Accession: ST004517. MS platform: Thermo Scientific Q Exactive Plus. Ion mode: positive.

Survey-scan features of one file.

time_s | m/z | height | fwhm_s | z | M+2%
310 | 282.1550 | 1.5e6 | 4 | 1 | -
312 | 295.1655 | 1.2e6 | 4 | 1 | -
314 | 298.2227 | 2.1e6 | 6 | 1 | -
314 | 328.1605 | 1.5e6 | 4 | 1 | -
314 | 356.1917 | 1.4e6 | 4 | 1 | -
315 | 253.1648 | 3.7e6 | 6 | 1 | 1
315 | 270.1914 | 1.9e6 | 6 | 1 | -
316 | 115.0948 | 3.3e6 | 46 | 1 | -
317 | 88.0759 | 2.1e6 | 8 | - | -
317 | 245.1862 | 2.7e6 | 3 | 1 | -
317 | 118.0863 | 2.6e6 | 43 | - | -
317 | 318.1662 | 7.9e5 | 3 | 1 | -
321 | 265.1549 | 2.3e6 | 4 | 1 | -
321 | 246.1702 | 6.7e5 | 7 | 1 | -
322 | 262.1189 | 7.3e5 | 4 | 1 | -
325 | 295.1655 | 6.7e5 | 3 | - | -
325 | 217.0975 | 5.3e5 | 4 | 1 | -
326 | 323.1703 | 1.0e6 | 3 | 1 | -
327 | 288.1920 | 6.6e5 | 4 | 1 | -
329 | 223.1543 | 6.2e5 | 12 | 1 | -
329 | 349.1834 | 1.5e6 | 4 | 1 | -
329 | 107.0492 | 5.4e5 | 11 | - | -
331 | 404.2492 | 1.3e6 | 9 | 1 | -
332 | 346.1975 | 9.7e5 | 4 | 1 | -
332 | 334.1398 | 5.7e5 | 4 | 1 | -
333 | 284.1705 | 4.4e6 | 4 | 1 | -
333 | 312.2017 | 2.4e6 | 3 | 1 | -
333 | 267.1440 | 1.4e6 | 4 | 1 | -
333 | 239.1491 | 7.7e5 | 9 | 1 | -
335 | 270.1498 | 4.5e6 | 4 | 1 | 1
335 | 341.1807 | 3.6e6 | 3 | 1 | -
335 | 245.1862 | 1.9e6 | 4 | 1 | -
335 | 363.1626 | 1.1e6 | 3 | 1 | -
338 | 238.1076 | 5.6e5 | 4 | 1 | -
339 | 265.1186 | 2.1e6 | 4 | 1 | -
341 | 238.2015 | 5.3e5 | 4 | 1 | -
342 | 372.1867 | 1.2e6 | 3 | 1 | -
342 | 393.1518 | 7.9e5 | 3 | 1 | -
342 | 400.2180 | 7.5e5 | 4 | 1 | -
342 | 158.0967 | 6.2e5 | 6 | 1 | -
343 | 314.2175 | 3.8e6 | 6 | 1 | 2
343 | 297.1911 | 1.7e6 | 6 | 1 | -
343 | 342.2489 | 9.9e5 | 6 | 1 | -
345 | 277.1584 | 5.6e5 | 4 | 1 | -
346 | 252.1233 | 7.2e5 | 4 | 1 | -
347 | 177.0548 | 8.9e5 | 4 | 1 | -
347 | 369.1184 | 6.6e5 | 4 | 1 | -
349 | 346.1976 | 1.1e6 | 5 | 1 | -
350 | 298.1499 | 1.6e6 | 3 | 1 | -
350 | 367.1966 | 1.0e6 | 3 | 1 | -
350 | 326.1812 | 5.6e5 | 4 | 1 | -
351 | 202.1390 | 1.2e6 | 4 | 2 | -
351 | 193.1436 | 9.6e5 | 5 | 1 | -
351 | 238.2016 | 5.9e5 | 7 | 1 | -
352 | 393.2095 | 1.1e6 | 4 | 1 | -
352 | 448.2755 | 1.1e6 | 8 | 1 | 5
354 | 174.1127 | 6.0e5 | 4 | 1 | -
355 | 527.1266 | 7.0e5 | 3 | 1 | -
355 | 377.1459 | 1.4e6 | 4 | 1 | -
355 | 273.1310 | 5.2e5 | 3 | 2 | -
356 | 206.0849 | 5.7e5 | 4 | 1 | -
357 | 416.2129 | 1.2e6 | 15 | 1 | -
358 | 474.2601 | 1.2e6 | 10 | 1 | -
358 | 554.2171 | 7.1e5 | 4 | 1 | -
359 | 430.2651 | 3.7e6 | 3 | 1 | -
359 | 385.2071 | 2.6e6 | 3 | 1 | -
360 | 470.1054 | 8.6e5 | 4 | 1 | -
360 | 231.1133 | 2.6e6 | 4 | 1 | -
361 | 245.1864 | 1.6e6 | 3 | 1 | -
363 | 118.0864 | 2.4e6 | 22 | - | -
364 | 356.2283 | 1.4e6 | 5 | 1 | -
364 | 314.2177 | 6.8e5 | 5 | 1 | -
365 | 311.1704 | 1.2e6 | 4 | 1 | -
365 | 267.1806 | 7.7e5 | 11 | 1 | -
365 | 296.1709 | 7.4e5 | 4 | 1 | -
366 | 444.2443 | 6.1e5 | 4 | 1 | -
367 | 358.2439 | 4.2e6 | 5 | 1 | 2
367 | 282.1340 | 2.7e6 | 4 | 1 | -
367 | 341.2175 | 8.7e5 | 5 | 1 | -
367 | 386.2752 | 6.1e5 | 4 | 1 | -
367 | 329.0707 | 5.5e5 | 4 | 1 | -
367 | 327.1920 | 5.2e5 | 4 | - | -
368 | 298.1865 | 7.4e5 | 3 | 1 | 7
368 | 309.1812 | 1.4e6 | 4 | 1 | -
370 | 162.0552 | 1.4e6 | 4 | 1 | -
370 | 492.3018 | 1.1e6 | 9 | 1 | 5
371 | 202.1390 | 1.6e6 | 3 | 2 | -
371 | 411.2226 | 8.1e5 | 4 | 1 | -
372 | 437.2357 | 1.1e6 | 3 | 1 | -
372 | 302.1503 | 4.6e6 | 10 | 1 | 1
372 | 279.1706 | 5.0e5 | 3 | 1 | -
376 | 174.1128 | 8.6e5 | 4 | 1 | -
376 | 128.1071 | 7.3e5 | 6 | - | -
376 | 488.2747 | 1.6e6 | 5 | 1 | -
378 | 460.2391 | 1.3e6 | 14 | 1 | 4
378 | 130.0653 | 5.4e5 | 4 | - | -
379 | 474.2912 | 3.4e6 | 4 | 1 | -
379 | 429.2335 | 1.9e6 | 4 | 1 | -
380 | 323.1606 | 6.2e5 | 5 | 1 | -
380 | 565.1557 | 5.0e5 | 7 | 1 | -
